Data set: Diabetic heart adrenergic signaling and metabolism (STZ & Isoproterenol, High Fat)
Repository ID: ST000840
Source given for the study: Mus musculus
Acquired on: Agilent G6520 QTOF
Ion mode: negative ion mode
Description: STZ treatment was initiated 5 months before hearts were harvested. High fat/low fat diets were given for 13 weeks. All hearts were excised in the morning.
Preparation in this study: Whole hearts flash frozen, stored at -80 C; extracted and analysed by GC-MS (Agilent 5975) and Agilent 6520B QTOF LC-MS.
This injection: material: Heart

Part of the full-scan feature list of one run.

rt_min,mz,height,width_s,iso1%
29.78,290.047,7.6e2,15,-
29.80,248.960,1.0e3,8,-
29.80,209.056,7.6e2,21,-
29.82,325.167,9.2e2,28,-
29.82,416.243,7.3e2,31,-
29.83,274.867,1.0e3,45,-
29.83,494.944,6.7e2,35,-
29.87,136.879,9.3e2,9,-
29.87,361.170,8.1e2,72,-
29.87,480.947,7.1e2,89,-
29.87,432.247,6.7e2,8,-
29.87,171.090,6.5e2,10,-
29.88,984.953,8.2e2,27,-
29.88,230.903,8.0e2,57,-
29.88,269.230,6.8e2,43,-
29.90,318.131,1.0e3,74,-
29.90,600.207,8.4e2,28,-
29.90,345.073,7.8e2,12,-
29.92,273.867,9.3e2,42,-
29.92,337.881,9.1e2,34,-
29.92,156.937,9.1e2,24,-
29.92,132.858,7.8e2,94,-
29.92,444.107,7.3e2,10,-
29.93,302.913,8.5e2,31,-
29.93,318.135,6.8e2,9,-
29.95,447.249,9.9e2,13,-
29.95,525.317,8.2e2,12,-
29.95,284.255,7.8e2,8,-
29.95,432.242,6.5e2,17,-
29.98,430.958,1.2e3,9,-
29.98,380.884,7.0e2,8,-
30.00,327.011,9.2e2,47,-
30.00,195.018,8.0e2,11,-
30.00,356.977,6.7e2,27,-
30.02,214.901,1.1e3,6,-
30.02,489.261,8.3e2,16,-
30.02,473.261,7.9e2,26,-
30.03,192.057,8.9e2,37,-
30.05,212.069,7.8e2,52,-
30.05,613.870,6.3e2,63,-
30.07,364.870,8.6e2,43,-
30.07,230.974,7.2e2,12,-
30.07,256.219,6.7e2,9,-
30.10,311.892,7.9e2,43,-
30.11,461.259,9.2e2,41,-
30.11,260.906,8.0e2,10,-
30.11,234.984,6.8e2,38,-
30.11,404.208,6.4e2,17,-
30.13,195.897,1.2e3,5,-
30.15,525.316,8.4e2,65,-
30.16,316.867,7.5e2,6,-
30.16,313.892,7.5e2,30,-
30.18,325.166,1.0e3,32,-
30.18,501.249,6.4e2,5,-
30.20,422.209,9.6e2,27,-
30.20,310.886,8.9e2,48,-
30.20,337.884,8.0e2,9,-
30.20,636.183,7.6e2,64,-
30.20,291.081,7.4e2,20,-
30.21,227.188,9.7e2,61,-
30.21,171.127,8.1e2,21,-
30.21,132.861,6.8e2,9,-
30.21,525.311,6.4e2,11,-
30.25,515.254,1.0e3,89,-
30.25,316.864,9.7e2,12,-
30.25,202.041,8.4e2,25,-
30.25,984.957,7.8e2,51,-
30.25,517.247,7.2e2,15,-
30.25,461.254,7.0e2,7,-
30.26,259.909,1.1e3,13,-
30.26,447.247,8.2e2,10,-
30.26,138.932,7.5e2,27,-
30.31,280.965,8.5e2,24,-
30.31,561.294,8.3e2,23,-
30.31,280.887,6.8e2,55,-
30.33,637.186,6.8e2,14,-
30.33,195.016,6.4e2,19,-
30.35,156.938,8.6e2,49,-
30.36,407.253,8.9e2,33,-
30.36,209.056,7.6e2,10,-
30.36,234.986,7.1e2,18,-
30.36,501.242,7.1e2,18,-
30.38,430.954,9.9e2,83,-
30.38,273.869,8.6e2,19,-
30.38,339.015,6.6e2,37,-
30.40,345.072,7.8e2,8,-
30.40,407.142,6.3e2,18,-
30.41,253.007,8.4e2,17,-
30.41,711.908,8.1e2,53,-
30.41,407.134,7.6e2,10,-
30.43,330.959,1.1e3,28,-
30.43,120.029,9.0e2,15,-
30.43,253.002,7.4e2,9,-
30.43,466.106,7.3e2,27,-
30.43,134.964,7.0e2,5,-
30.45,269.231,6.3e2,13,-
30.46,248.962,1.1e3,6,-
30.46,600.212,7.0e2,20,-
30.48,209.920,8.3e2,25,-
30.48,290.045,6.5e2,70,-
30.50,330.899,1.0e3,9,-
30.50,338.876,7.8e2,7,-
30.53,265.134,1.2e3,11,-
30.53,241.203,8.3e2,17,-
30.53,380.886,6.3e2,8,-
30.58,314.887,1.1e3,46,-
30.58,138.930,8.6e2,26,-
30.58,337.881,8.0e2,37,-
30.60,249.023,1.2e3,19,-
30.60,120.024,7.1e2,5,-
30.61,330.902,1.2e3,65,-
30.61,287.897,9.2e2,13,-
30.61,487.263,8.0e2,19,-
30.61,273.865,7.5e2,19,-
30.61,965.959,6.5e2,66,-
30.63,261.114,6.9e2,12,-
30.65,561.294,9.4e2,14,-
30.66,202.043,7.1e2,16,-
30.66,209.922,7.1e2,10,-
30.66,503.247,6.6e2,28,-
30.68,316.863,9.6e2,20,-
30.68,291.079,7.6e2,12,-
30.68,234.985,7.4e2,11,-
30.70,209.053,8.1e2,14,-
30.71,327.009,1.0e3,63,-
30.71,345.072,8.2e2,14,-
30.71,444.116,6.6e2,10,-
30.75,274.864,7.6e2,7,-
30.75,215.022,6.3e2,38,-
30.76,407.137,6.6e2,21,-
30.78,389.286,1.0e3,27,-
30.78,489.258,7.0e2,19,-
30.78,338.865,6.8e2,5,-
30.78,984.945,6.7e2,7,-
30.79,440.850,7.5e2,36,-
30.79,473.262,6.3e2,11,-
30.81,276.916,7.6e2,24,-
30.83,302.909,8.0e2,22,-
30.83,291.084,7.2e2,13,-
30.84,293.159,9.7e2,25,-
30.84,280.968,7.1e2,62,-
30.86,487.254,8.1e2,8,-
30.86,230.974,7.1e2,16,-
30.88,380.953,9.7e2,5,-
30.88,287.894,9.1e2,13,-
30.88,260.906,8.7e2,20,-
30.91,337.880,7.7e2,39,-
30.91,171.126,7.3e2,32,-
30.91,447.246,6.6e2,17,-
30.93,180.979,6.9e2,22,-
30.93,157.111,6.6e2,46,-
30.94,345.067,9.9e2,5,-
30.94,197.795,6.7e2,62,-
30.96,259.904,1.0e3,6,-
30.96,515.257,8.5e2,21,-
30.96,209.055,7.7e2,9,-
30.98,711.909,8.3e2,222,-
30.99,325.166,8.7e2,58,-
30.99,407.131,8.0e2,10,-
30.99,311.148,6.5e2,17,-
30.99,380.879,6.3e2,12,-
31.01,461.256,7.9e2,50,-
31.01,280.972,7.9e2,14,-
31.01,293.163,7.0e2,11,-
31.03,230.970,7.9e2,9,-
31.03,188.927,6.9e2,19,-
31.04,422.210,8.7e2,28,-
31.04,276.915,7.6e2,17,-
31.06,345.070,7.9e2,10,-
31.06,265.011,7.6e2,26,-
31.06,600.205,7.4e2,29,53
31.06,156.937,7.2e2,39,-
31.06,297.014,7.0e2,15,-
31.06,253.002,6.6e2,8,-
31.08,193.042,8.5e2,55,-
31.08,984.954,7.3e2,30,-
31.09,265.015,8.9e2,15,-
31.11,380.956,9.9e2,19,-
31.11,318.131,8.3e2,27,-
31.11,273.868,8.0e2,41,-
31.11,350.840,6.3e2,20,-
31.13,422.212,9.6e2,4,-
31.13,1121.973,8.3e2,196,-
31.13,318.865,7.5e2,22,-
31.13,311.891,6.6e2,18,-
31.14,335.887,7.5e2,35,-
31.16,444.112,6.4e2,14,-
31.18,259.904,1.3e3,21,-
31.18,227.184,7.1e2,7,-
31.19,330.904,1.1e3,15,-
31.19,316.861,1.0e3,15,-
31.19,253.005,7.3e2,24,-
31.21,134.962,8.2e2,63,-
31.21,517.248,6.4e2,29,-
31.23,202.041,1.1e3,71,-
31.23,209.055,7.7e2,31,-
31.24,120.028,8.0e2,48,-
31.26,318.860,7.5e2,6,-
31.28,280.888,7.2e2,33,-
31.28,463.275,6.7e2,11,-
